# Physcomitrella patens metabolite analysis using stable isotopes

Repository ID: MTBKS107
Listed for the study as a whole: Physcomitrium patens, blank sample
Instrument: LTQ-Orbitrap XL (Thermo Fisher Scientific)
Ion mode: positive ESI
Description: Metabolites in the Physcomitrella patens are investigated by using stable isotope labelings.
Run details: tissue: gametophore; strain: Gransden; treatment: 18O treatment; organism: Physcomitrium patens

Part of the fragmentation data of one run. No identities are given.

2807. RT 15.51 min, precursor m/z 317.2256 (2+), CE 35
170.334 999

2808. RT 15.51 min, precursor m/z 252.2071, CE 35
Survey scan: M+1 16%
86.108 284
97.901 50
99.050 84
138.007 211
140.144 193
154.130 999
167.100 251
181.198 42
234.277 96
235.268 29

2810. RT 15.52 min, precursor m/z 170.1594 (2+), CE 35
58.048 232
59.017 333
60.118 193
112.710 30
140.726 105
182.149 40
210.299 47
238.297 163
239.329 27
252.248 999
253.271 184
266.326 68
280.331 337
281.269 65
282.379 32

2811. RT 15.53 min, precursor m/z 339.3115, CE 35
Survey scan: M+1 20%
210.187 444
252.286 65
280.222 999

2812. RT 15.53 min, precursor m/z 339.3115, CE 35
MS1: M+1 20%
210.173 260
211.222 358
252.242 25
253.307 70
281.274 999

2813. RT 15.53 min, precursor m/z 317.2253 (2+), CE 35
170.212 999

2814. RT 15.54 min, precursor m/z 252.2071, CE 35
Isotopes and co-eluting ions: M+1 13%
97.986 28
99.099 78
138.102 156
140.127 186
154.065 999
181.231 47
234.262 91
235.205 25

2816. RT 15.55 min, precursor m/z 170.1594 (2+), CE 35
57.991 234
59.033 364
60.111 196
112.517 30
140.562 116
141.195 28
182.187 37
210.226 51
238.259 148
239.291 29
252.175 999
253.249 169
266.237 89
280.307 328
281.322 78
282.406 28

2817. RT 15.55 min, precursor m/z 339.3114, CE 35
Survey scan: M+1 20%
210.172 439
252.318 67
280.247 999

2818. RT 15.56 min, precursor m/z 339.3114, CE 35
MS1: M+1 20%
210.211 230
211.188 304
252.289 21
253.311 67
280.254 240
281.280 999

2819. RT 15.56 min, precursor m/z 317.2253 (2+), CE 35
170.246 999

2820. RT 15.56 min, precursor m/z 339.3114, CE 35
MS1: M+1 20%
210.177 83
211.210 287
212.248 299
252.302 24
254.321 52
280.312 31
282.307 999

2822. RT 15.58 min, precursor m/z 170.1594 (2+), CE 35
58.017 273
59.010 338
60.042 215
112.676 24
140.719 135
182.128 46
210.257 50
238.330 195
239.328 24
252.227 999
253.202 204
254.311 24
266.164 77
268.282 24
280.282 324
281.263 77
282.353 42

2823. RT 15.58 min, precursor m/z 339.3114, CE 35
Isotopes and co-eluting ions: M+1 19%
210.184 437
252.364 83
280.210 999

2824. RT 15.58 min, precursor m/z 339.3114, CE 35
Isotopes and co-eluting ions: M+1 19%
210.237 238
211.244 300
280.253 214
281.251 999

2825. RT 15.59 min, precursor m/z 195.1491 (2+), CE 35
58.050 107
59.050 114
72.066 41
107.115 671
108.178 43
109.127 25
126.182 300
127.148 44
187.797 25
224.227 550
225.287 54
232.197 42
288.225 999
289.244 192
290.293 56
318.305 76
331.162 20

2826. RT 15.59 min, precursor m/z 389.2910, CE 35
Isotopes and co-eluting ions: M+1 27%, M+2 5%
302.329 25
330.287 999

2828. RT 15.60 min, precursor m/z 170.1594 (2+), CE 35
58.043 229
59.029 348
60.095 190
112.690 34
140.643 112
141.266 26
182.212 27
210.369 34
238.262 207
239.226 41
252.227 999
253.314 180
254.292 24
266.296 72
280.297 313
281.235 76
282.312 42

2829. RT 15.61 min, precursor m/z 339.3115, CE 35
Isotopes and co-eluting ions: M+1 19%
210.194 462
252.247 74
280.272 999

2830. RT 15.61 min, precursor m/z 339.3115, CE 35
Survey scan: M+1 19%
210.241 240
211.205 288
280.248 220
281.251 999

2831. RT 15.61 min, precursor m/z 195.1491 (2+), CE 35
58.051 100
59.130 105
107.060 697
108.086 52
126.099 285
224.223 549
225.278 83
232.141 26
288.171 999
289.227 180
290.254 65
318.271 53
332.401 25

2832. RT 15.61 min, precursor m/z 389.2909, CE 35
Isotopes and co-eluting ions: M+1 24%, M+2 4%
302.360 31
330.244 999

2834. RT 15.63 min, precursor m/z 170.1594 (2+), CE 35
58.003 253
59.029 355
60.016 195
72.128 24
112.776 23
140.588 132
182.202 43
210.179 49
238.214 294
239.330 75
240.281 23
252.239 999
253.197 142
254.327 25
266.286 77
267.499 28
280.250 306
281.187 86
282.365 42

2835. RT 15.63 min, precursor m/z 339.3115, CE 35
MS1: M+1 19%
210.169 415
280.233 999

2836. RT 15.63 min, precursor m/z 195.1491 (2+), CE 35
58.066 115
59.006 109
107.088 679
108.015 53
109.136 28
126.041 267
224.206 540
225.313 83
288.191 999
289.288 185
290.391 41
318.233 48
330.347 28
331.188 20
332.327 26

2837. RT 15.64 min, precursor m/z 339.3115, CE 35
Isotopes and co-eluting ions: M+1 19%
210.244 261
211.228 299
252.313 22
281.240 999

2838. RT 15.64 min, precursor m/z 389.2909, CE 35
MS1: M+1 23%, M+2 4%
330.271 999

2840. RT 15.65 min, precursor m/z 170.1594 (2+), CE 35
57.998 367
59.003 472
60.108 219
112.694 25
140.803 152
182.178 52
184.163 25
210.128 58
238.205 816
239.323 84
252.234 999
253.184 199
266.311 94
280.270 372
281.374 75
282.272 35

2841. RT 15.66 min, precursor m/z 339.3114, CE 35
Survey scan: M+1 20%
210.214 306
252.319 55
280.256 999

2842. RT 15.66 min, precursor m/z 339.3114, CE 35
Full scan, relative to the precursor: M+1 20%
210.250 171
211.234 205
281.263 999

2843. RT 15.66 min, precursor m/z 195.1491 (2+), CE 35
58.028 108
58.972 98
72.114 22
107.057 774
108.108 51
109.049 30
126.162 314
127.142 23
217.155 23
224.257 644
225.292 73
232.298 32
288.193 999
289.254 189
290.303 62
318.260 79
330.216 20
331.226 21

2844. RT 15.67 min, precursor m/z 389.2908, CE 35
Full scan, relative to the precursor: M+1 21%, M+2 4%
302.280 35
330.283 999

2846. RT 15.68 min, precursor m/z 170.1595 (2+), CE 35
58.048 213
59.038 328
60.010 110
140.603 73
182.158 28
238.249 999
239.244 141
252.231 349
253.226 72
266.241 22
268.432 28
280.315 105
281.400 20
282.240 35

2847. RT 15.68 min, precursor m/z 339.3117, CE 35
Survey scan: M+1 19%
210.228 130
252.354 42
280.319 999

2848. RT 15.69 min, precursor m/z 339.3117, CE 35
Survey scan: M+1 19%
210.188 67
211.187 104
281.284 999

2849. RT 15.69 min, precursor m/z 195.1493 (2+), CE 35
58.057 102
59.098 109
60.109 21
72.078 31
107.037 683
108.090 56
109.091 21
126.105 260
127.125 22
138.168 25
142.289 26
224.226 610
225.210 81
232.190 36
288.203 999
289.244 162
290.274 69
318.337 80
319.312 20
330.389 44
332.222 24

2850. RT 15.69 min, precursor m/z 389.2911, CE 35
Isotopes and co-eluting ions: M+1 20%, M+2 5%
260.195 22
302.257 35
330.271 999

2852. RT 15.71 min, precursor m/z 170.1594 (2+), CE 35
57.997 186
59.004 255
60.121 40
140.650 21
238.185 999
239.314 146
252.222 125
280.265 57

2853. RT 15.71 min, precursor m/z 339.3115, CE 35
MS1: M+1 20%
210.214 70
252.335 27
280.254 999

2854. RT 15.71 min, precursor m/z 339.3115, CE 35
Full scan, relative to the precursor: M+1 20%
210.266 38
211.269 49
281.285 999
